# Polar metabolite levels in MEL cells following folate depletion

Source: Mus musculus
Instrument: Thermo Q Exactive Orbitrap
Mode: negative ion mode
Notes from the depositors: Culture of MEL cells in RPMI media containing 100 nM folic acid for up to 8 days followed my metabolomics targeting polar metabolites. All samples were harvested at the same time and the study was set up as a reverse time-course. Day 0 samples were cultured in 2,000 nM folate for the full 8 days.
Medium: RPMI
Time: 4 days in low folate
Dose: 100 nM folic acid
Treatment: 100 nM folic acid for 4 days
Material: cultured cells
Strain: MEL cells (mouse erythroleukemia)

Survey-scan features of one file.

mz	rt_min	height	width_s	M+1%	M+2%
370.870	4.49	9.7e4	13	-	-
173.958	4.49	9.5e4	36	-	-
292.892	4.49	7.1e4	15	-	-
281.152	4.49	5.3e4	34	-	-
248.081	4.49	5.3e4	120	-	-
221.094	4.49	4.5e4	25	-	-
307.196	4.49	4.0e4	173	-	-
77.970	4.49	3.9e4	190	-	-
180.016	4.49	3.4e4	86	-	-
257.925	4.49	3.4e4	94	-	-
219.102	4.49	3.1e4	42	-	-
94.973	4.49	2.7e4	23	-	-
263.166	4.49	2.5e4	10	-	-
277.018	4.51	1.4e5	10	-	-
257.240	4.51	4.6e4	212	-	-
311.297	4.51	4.5e4	46	-	-
164.036	4.51	3.1e4	15	-	-
395.391	4.51	2.8e4	100	-	-
130.999	4.51	2.5e4	16	-	-
102.990	4.51	2.5e4	28	-	-
232.925	4.54	3.4e5	9	-	-
103.999	4.54	2.8e5	184	-	-
310.903	4.54	9.7e4	15	-	-
178.072	4.54	6.0e4	20	-	-
250.979	4.54	5.4e4	35	-	-
218.113	4.54	5.3e4	36	-	-
197.959	4.54	4.7e4	200	-	-
141.007	4.54	3.3e4	19	-	-
215.093	4.54	2.7e4	16	-	-
134.048	4.56	2.5e5	35	-	-
154.948	4.56	1.2e5	20	-	-
194.940	4.56	9.5e4	13	-	-
222.034	4.56	8.2e4	33	-	-
146.083	4.56	6.7e4	38	-	-
233.925	4.56	5.3e4	16	-	-
244.100	4.56	4.9e4	33	-	-
148.034	4.56	3.7e4	39	-	-
320.957	4.56	3.6e4	25	-	-
178.994	4.56	2.6e4	29	-	-
168.054	4.59	9.8e4	15	-	-
